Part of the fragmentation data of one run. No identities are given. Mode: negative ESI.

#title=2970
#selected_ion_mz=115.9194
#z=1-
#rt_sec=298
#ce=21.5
m/z  Relative intensity
99.924  11.1
115.919  100.0
END

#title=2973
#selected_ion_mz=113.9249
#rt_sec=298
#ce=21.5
m/z  Relative intensity
68.994  12.7
69.998  12.2
95.953  0.6
97.930  11.7
113.925  100.0
END

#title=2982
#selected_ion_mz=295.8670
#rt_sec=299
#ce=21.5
m/z  Relative intensity
70.047  10.9
70.097  24.7
70.101  81.8
84.924  11.4
134.894  12.2
136.891  17.2
163.152  9.9
190.851  9.7
200.858  100.0
202.858  21.2
END

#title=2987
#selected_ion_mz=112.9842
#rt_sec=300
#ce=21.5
m/z  Relative intensity
68.994  100.0
112.984  9.3
END

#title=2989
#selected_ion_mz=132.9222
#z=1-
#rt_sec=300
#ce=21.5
m/z  Relative intensity
100.932  8.7
115.919  100.0
116.919  4.9
132.922  18.5
END

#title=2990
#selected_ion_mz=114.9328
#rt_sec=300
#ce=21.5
m/z  Relative intensity
68.994  5.4
97.930  10.9
99.924  79.1
114.933  100.0
END

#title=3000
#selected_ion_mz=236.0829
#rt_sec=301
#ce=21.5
m/z  Relative intensity
71.045  26.1
71.050  64.3
71.054  43.6
71.057  31.9
79.106  16.5
103.919  89.5
105.934  18.0
112.984  16.7
140.149  15.7
145.929  32.5
153.007  20.6
176.024  74.5
178.040  100.0
190.928  21.2
199.850  26.9
200.851  27.4
224.842  17.0
236.084  22.8
END

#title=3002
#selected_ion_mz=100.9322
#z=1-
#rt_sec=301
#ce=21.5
m/z  Relative intensity
99.924  27.4
100.898  0.7
100.925  23.8
100.932  100.0
100.963  0.7
END

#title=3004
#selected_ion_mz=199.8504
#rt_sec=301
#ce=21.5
m/z  Relative intensity
99.924  4.2
199.850  100.0
END

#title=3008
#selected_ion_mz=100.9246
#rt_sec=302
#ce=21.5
m/z  Relative intensity
71.021  4.4
83.929  2.5
100.925  100.0
END

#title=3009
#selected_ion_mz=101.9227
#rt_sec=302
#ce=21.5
m/z  Relative intensity
99.924  100.0
101.923  42.5
END

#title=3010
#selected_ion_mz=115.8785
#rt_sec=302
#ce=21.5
m/z  Relative intensity
99.924  100.0
115.881  6.2
END

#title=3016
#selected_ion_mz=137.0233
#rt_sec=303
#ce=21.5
m/z  Relative intensity
71.049  55.6
71.053  29.3
71.056  20.9
89.923  14.4
93.033  100.0
99.924  29.1
137.023  98.8
END

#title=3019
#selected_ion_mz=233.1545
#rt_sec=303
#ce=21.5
m/z  Relative intensity
53.047  0.7
83.049  1.0
89.011  0.6
93.927  0.6
233.154  100.0
END

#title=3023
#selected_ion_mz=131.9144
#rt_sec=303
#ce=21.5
m/z  Relative intensity
99.924  7.1
100.932  6.3
115.919  100.0
END

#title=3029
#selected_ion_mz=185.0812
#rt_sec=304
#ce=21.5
m/z  Relative intensity
70.924  51.0
72.994  10.1
75.912  10.0
99.924  15.6
116.928  10.4
117.927  11.2
125.096  26.2
140.899  28.8
141.091  100.0
147.840  10.6
156.894  66.7
177.818  10.5
179.218  10.3
185.081  62.2
END

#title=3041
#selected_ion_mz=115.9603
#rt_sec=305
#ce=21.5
m/z  Relative intensity
99.924  100.0
115.958  5.3
END

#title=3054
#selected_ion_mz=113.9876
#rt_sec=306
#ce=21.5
m/z  Relative intensity
68.994  100.0
69.961  37.8
69.998  72.3
97.930  77.5
113.988  20.0
END

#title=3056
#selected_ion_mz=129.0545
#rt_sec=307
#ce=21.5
m/z  Relative intensity
84.938  11.9
84.984  24.6
85.028  30.7
99.924  100.0
129.054  26.8
END

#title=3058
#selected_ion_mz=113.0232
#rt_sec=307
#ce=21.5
m/z  Relative intensity
68.994  100.0
END

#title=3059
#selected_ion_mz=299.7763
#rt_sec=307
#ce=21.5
m/z  Relative intensity
52.992  2.5
75.007  3.4
140.044  2.2
186.025  2.8
199.851  15.1
299.777  100.0
END

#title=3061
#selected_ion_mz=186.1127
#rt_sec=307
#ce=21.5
m/z  Relative intensity
99.924  4.3
107.021  3.6
125.096  43.7
142.898  3.9
158.892  9.3
169.087  3.8
186.113  100.0
END

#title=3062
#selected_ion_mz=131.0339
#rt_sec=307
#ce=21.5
m/z  Relative intensity
85.064  6.0
87.044  16.8
98.937  5.0
99.924  35.9
113.925  100.0
131.034  7.0
END

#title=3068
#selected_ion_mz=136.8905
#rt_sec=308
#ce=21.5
m/z  Relative intensity
56.979  0.8
61.969  0.8
69.026  5.1
69.030  15.0
93.033  7.3
99.924  0.9
116.044  0.9
136.891  100.0
END

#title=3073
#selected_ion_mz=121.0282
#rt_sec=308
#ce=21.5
m/z  Relative intensity
94.029  2.7
100.924  2.7
121.028  100.0
END

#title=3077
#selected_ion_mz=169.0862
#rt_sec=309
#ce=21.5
m/z  Relative intensity
54.972  5.0
71.049  8.4
85.069  5.4
97.065  5.7
106.022  5.8
108.990  5.1
125.059  8.9
125.096  100.0
134.893  5.6
169.086  25.5
END

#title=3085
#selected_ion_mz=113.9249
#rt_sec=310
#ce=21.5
m/z  Relative intensity
68.994  14.0
69.998  12.8
97.930  11.9
113.925  100.0
END

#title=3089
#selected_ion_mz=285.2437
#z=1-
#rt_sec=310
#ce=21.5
m/z  Relative intensity
239.237  1.2
285.244  100.0
END

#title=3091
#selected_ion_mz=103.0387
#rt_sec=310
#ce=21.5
m/z  Relative intensity
57.033  60.0
59.049  12.0
99.924  25.3
100.925  100.0
103.039  34.2
END

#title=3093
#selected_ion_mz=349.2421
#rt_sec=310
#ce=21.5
m/z  Relative intensity
60.060  3.1
71.906  3.2
72.924  3.1
115.928  2.9
186.884  3.6
349.242  100.0
END

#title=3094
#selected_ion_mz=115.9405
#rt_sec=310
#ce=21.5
m/z  Relative intensity
99.924  100.0
END

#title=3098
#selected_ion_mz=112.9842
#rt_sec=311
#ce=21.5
m/z  Relative intensity
68.994  100.0
112.984  9.2
END

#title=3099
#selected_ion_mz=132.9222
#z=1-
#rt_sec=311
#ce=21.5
m/z  Relative intensity
100.932  10.0
115.919  100.0
116.920  4.7
132.922  18.8
END

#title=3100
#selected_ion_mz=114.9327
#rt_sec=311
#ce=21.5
m/z  Relative intensity
68.994  8.3
97.930  8.5
99.924  82.3
114.933  100.0
END

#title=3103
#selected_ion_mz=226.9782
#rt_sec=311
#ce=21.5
m/z  Relative intensity
68.994  8.6
112.984  100.0
197.856  5.7
END

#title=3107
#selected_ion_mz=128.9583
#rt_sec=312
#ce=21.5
m/z  Relative intensity
70.905  98.6
70.908  28.5
84.937  27.5
85.028  58.9
99.925  100.0
104.934  15.5
END

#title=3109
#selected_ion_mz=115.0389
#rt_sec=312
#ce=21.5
m/z  Relative intensity
68.994  5.4
97.930  10.1
99.924  100.0
END

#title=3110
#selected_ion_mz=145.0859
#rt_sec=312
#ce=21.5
m/z  Relative intensity
99.924  7.8
100.932  85.8
101.932  7.9
115.919  100.0
116.919  10.0
116.927  5.1
END

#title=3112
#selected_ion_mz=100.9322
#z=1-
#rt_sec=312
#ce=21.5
m/z  Relative intensity
99.924  25.4
100.899  0.5
100.925  22.1
100.932  100.0
END

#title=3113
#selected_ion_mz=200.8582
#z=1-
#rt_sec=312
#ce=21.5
m/z  Relative intensity
99.924  8.4
200.859  100.0
END

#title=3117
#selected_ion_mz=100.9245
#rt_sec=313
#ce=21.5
m/z  Relative intensity
99.924  28.5
100.902  0.9
100.925  23.5
100.932  100.0
100.967  0.8
END

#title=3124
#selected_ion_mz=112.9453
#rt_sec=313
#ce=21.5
m/z  Relative intensity
68.994  100.0
END

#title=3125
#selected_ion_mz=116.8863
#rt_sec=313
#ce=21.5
m/z  Relative intensity
99.924  100.0
100.924  19.1
END

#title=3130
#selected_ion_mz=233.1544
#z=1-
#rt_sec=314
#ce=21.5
m/z  Relative intensity
70.673  1.2
70.678  3.1
112.941  0.6
233.154  100.0
END

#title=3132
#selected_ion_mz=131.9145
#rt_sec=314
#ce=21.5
m/z  Relative intensity
99.924  8.6
100.932  5.6
115.919  100.0
END

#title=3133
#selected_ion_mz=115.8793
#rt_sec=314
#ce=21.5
m/z  Relative intensity
99.924  100.0
115.881  6.2
END

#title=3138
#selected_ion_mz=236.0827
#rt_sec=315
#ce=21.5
m/z  Relative intensity
87.924  16.7
91.930  20.6
103.919  49.9
145.929  29.0
146.937  24.0
174.009  32.5
176.024  92.0
178.040  100.0
190.927  23.4
236.084  23.9
END

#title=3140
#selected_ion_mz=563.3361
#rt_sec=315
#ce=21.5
m/z  Relative intensity
55.994  9.1
78.958  15.4
91.109  10.8
100.932  10.7
106.900  10.0
115.919  13.9
152.995  31.6
158.974  38.2
171.102  27.7
201.257  10.3
245.927  9.6
255.234  64.6
269.213  10.0
307.096  25.6
391.227  100.0
409.236  46.5
563.336  57.6
END

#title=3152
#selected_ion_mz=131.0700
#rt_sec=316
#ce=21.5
m/z  Relative intensity
85.064  7.5
87.044  12.7
98.938  5.6
99.924  27.2
113.925  100.0
131.070  8.9
END

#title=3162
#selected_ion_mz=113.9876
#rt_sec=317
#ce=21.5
m/z  Relative intensity
68.994  100.0
69.998  85.6
97.930  59.6
113.987  17.5
END

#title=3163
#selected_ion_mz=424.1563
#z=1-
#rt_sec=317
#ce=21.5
m/z  Relative intensity
99.924  73.7
100.932  18.4
115.919  43.7
116.927  5.6
144.922  52.6
379.158  100.0
END

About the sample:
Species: Solanum lycopersicum
MS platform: Thermo Q Exactive Plus Orbitrap
Study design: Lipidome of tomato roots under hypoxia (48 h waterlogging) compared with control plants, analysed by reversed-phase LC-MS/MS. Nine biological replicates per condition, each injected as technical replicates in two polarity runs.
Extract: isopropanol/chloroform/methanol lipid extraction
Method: C30 reversed phase, negative mode
Treatment: control (no waterlogging)
Strain: Moneymaker
Material: roots
Title: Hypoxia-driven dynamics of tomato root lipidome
